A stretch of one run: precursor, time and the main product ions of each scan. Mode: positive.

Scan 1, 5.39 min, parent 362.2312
# mz	Abund
158.9576	10000
226.9497	5530
284.3019	6171
300.8825	8088
359.3469	6171

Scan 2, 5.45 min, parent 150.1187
# mz	Abund
120.0740	548
134.0908	1799
135.0986	10000
136.1024	1329

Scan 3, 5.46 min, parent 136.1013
# mz	Abund
121.0801	10000
122.0812	498
134.0880	1417
136.1050	9253

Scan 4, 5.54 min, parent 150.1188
# mz	Abund
120.0726	296
134.0894	963
135.0975	5396
136.1010	573
150.1225	10000

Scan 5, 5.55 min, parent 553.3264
# mz	Abund
270.2664	389
311.2927	533
385.1484	576
441.2129	432
497.2794	10000
498.2805	2421
550.5107	447
550.6263	5952
551.3581	1066
551.6262	3271

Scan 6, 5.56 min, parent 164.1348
# mz	Abund
134.0863	1683
135.0963	2700
136.1007	496
149.1138	3159
164.1379	10000

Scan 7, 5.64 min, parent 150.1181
# mz	Abund
121.0770	176
134.0889	875
135.0960	5234
136.0986	756
150.1197	10000

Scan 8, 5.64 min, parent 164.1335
# mz	Abund
134.0894	4466
135.0940	6491
136.0974	1107
148.1016	3246
149.1110	10000
150.1116	1412

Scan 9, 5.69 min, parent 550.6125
# mz	Abund
298.3346	8253
299.3477	6125
509.3438	3126
547.4584	10000
548.2944	5000

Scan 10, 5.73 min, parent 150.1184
# mz	Abund
120.0565	443
134.0705	1840
135.0779	10000
136.0804	1010

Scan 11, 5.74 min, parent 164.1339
# mz	Abund
120.0462	1044
134.0691	4285
135.0717	1181
136.0703	1099
149.0928	10000
150.0931	1813

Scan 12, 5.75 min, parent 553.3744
# mz	Abund
263.1576	402
313.1346	10000
314.1359	1541
315.1306	480
550.5441	456

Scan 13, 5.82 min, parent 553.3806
# mz	Abund
263.0893	473
313.0516	10000
314.0536	1434
315.0482	557
550.3978	1241
551.3987	621

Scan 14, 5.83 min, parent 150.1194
# mz	Abund
120.0229	391
134.0332	1684
135.0406	10000
136.0420	1240

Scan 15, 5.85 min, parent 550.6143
# mz	Abund
263.0912	812
298.2235	468
313.0513	10000
314.0606	762

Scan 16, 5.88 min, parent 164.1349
# mz	Abund
134.0371	3709
135.0378	4955
136.0474	860
148.0449	1039
149.0511	10000

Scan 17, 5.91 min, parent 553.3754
# mz	Abund
226.7962	350
263.0119	330
298.1410	505
311.0791	380
312.9659	4968
313.9708	656
550.2534	10000
551.2535	6875

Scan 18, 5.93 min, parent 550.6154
# mz	Abund
263.0212	1184
298.1481	2305
312.9694	10000
480.9376	778
506.0325	1028
547.0286	841
549.0598	872

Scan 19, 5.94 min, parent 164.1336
# mz	Abund
133.9971	6061
135.0048	8463
145.9935	984
148.0035	3387
149.0136	10000
150.0224	1771

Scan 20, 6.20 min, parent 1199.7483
# mz	Abund
219.0591	4088
220.0632	667
681.0651	560
703.0560	638
899.1368	1971
900.1404	1275
921.1031	10000
922.1078	5585
923.1084	1980
1197.1250	1092
1198.1340	1440

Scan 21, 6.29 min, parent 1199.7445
# mz	Abund
219.0797	584
259.0545	1255
260.0604	441
897.2129	496
898.2461	573
899.2291	441
918.1721	518
919.1984	771
921.1918	1134
922.2247	661
1073.5642	452
1195.2618	1839
1196.2617	2907
1197.2666	10000

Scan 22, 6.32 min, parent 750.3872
# mz	Abund
164.0700	1361
226.8573	509
387.0431	402
488.9655	391
631.1590	521
653.0511	438
655.0579	438
680.0277	485
680.2438	473
693.0625	2272
694.0750	1089
695.0564	1846
696.0578	781
709.0869	10000
710.0862	6011
711.0864	5303
712.0911	1775
746.3909	450

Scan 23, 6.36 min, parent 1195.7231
# mz	Abund
259.0625	858
553.2810	377
608.1710	10000
609.1763	4629
610.1736	1103
611.2025	500
661.3110	415
897.2153	311
919.2042	396
920.1989	603
1193.2410	660

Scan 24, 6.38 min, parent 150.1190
# mz	Abund
120.0365	615
121.0461	421
134.0501	2084
135.0575	10000
136.0601	1642

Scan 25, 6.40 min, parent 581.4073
# mz	Abund
136.0666	366
240.8418	510
263.1284	379
291.1446	1385
311.2012	510
312.0788	510
312.7877	432
313.0888	9531
314.0920	2183
315.0788	575
341.1099	10000
342.1091	1137
343.1389	457
420.7335	432
485.2216	457
539.2571	379
578.4938	457
579.3269	379

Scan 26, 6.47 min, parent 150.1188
# mz	Abund
120.0481	670
134.0663	2185
135.0728	10000
136.0753	1822

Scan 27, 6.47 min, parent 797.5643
# mz	Abund
794.3914	10000
795.3779	7630

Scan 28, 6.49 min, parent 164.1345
# mz	Abund
120.0463	1000
134.0686	6737
135.0753	5236
148.0813	3333
149.0869	10000

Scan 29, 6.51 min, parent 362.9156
# mz	Abund
158.9270	6627
226.9094	10000

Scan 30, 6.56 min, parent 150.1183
# mz	Abund
120.0648	547
134.0814	1692
135.0891	10000
136.0910	1139

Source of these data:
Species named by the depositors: Multiple
Instrument: micrOTOF-Q II
Preparation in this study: Ethyl acetate extracts of isolate cultures; LC-MS on micrOTOF-Q II.
Sample: extract: ethyl acetate; strain: isolate 280
Keywords: Soil, Roots, Root Exudate, Phosphate
MassIVE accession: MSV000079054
